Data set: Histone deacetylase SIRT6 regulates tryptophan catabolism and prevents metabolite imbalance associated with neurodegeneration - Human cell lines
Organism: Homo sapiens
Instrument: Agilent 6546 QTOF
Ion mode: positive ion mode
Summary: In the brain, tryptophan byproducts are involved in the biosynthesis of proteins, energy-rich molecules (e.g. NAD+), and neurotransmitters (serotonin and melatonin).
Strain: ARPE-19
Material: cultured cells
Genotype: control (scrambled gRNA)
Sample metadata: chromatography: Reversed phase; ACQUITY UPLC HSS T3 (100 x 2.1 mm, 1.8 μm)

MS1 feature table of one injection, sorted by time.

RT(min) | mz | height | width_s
18.24 | 876.735 | 1.4e4 | 33
18.26 | 916.733 | 6.0e4 | 33
18.26 | 704.357 | 2.5e4 | 33
18.28 | 473.344 | 4.0e4 | 15
18.28 | 876.400 | 2.1e4 | 33
18.28 | 60.050 | 1.9e4 | 25
18.30 | 917.738 | 2.5e4 | 30
18.30 | 884.739 | 1.5e4 | 29
18.32 | 688.053 | 2.4e4 | 24
18.36 | 687.802 | 2.2e4 | 31
18.36 | 885.074 | 1.6e4 | 28
18.38 | 876.066 | 3.5e4 | 31
18.38 | 162.907 | 1.7e4 | 24
18.40 | 916.399 | 4.9e4 | 31
18.40 | 763.346 | 2.7e4 | 34
18.40 | 758.348 | 2.2e4 | 34
18.40 | 749.341 | 1.4e4 | 31
18.47 | 282.910 | 7.8e4 | 21
18.47 | 165.983 | 2.2e4 | 23
18.47 | 758.014 | 2.0e4 | 34
18.49 | 241.884 | 4.4e4 | 21
18.49 | 258.886 | 1.4e4 | 11
18.53 | 619.309 | 2.0e4 | 30
18.53 | 709.663 | 1.5e4 | 30
18.68 | 946.452 | 2.8e4 | 59
18.76 | 77.016 | 1.5e4 | 50
18.88 | 97.529 | 1.7e4 | 60
18.99 | 261.491 | 1.7e4 | 125
19.01 | 98.008 | 1.6e4 | 69
19.03 | 199.029 | 4.1e4 | 98
19.14 | 98.512 | 3.6e4 | 55
19.14 | 209.946 | 1.6e4 | 91
19.16 | 109.944 | 4.5e4 | 61
19.20 | 200.995 | 4.4e4 | 61
19.20 | 160.965 | 1.5e4 | 104
19.22 | 97.969 | 7.8e4 | 65
19.22 | 287.889 | 7.8e4 | 46
19.22 | 153.982 | 5.3e4 | 78
19.24 | 112.956 | 5.6e4 | 83
19.24 | 277.860 | 1.4e4 | 49
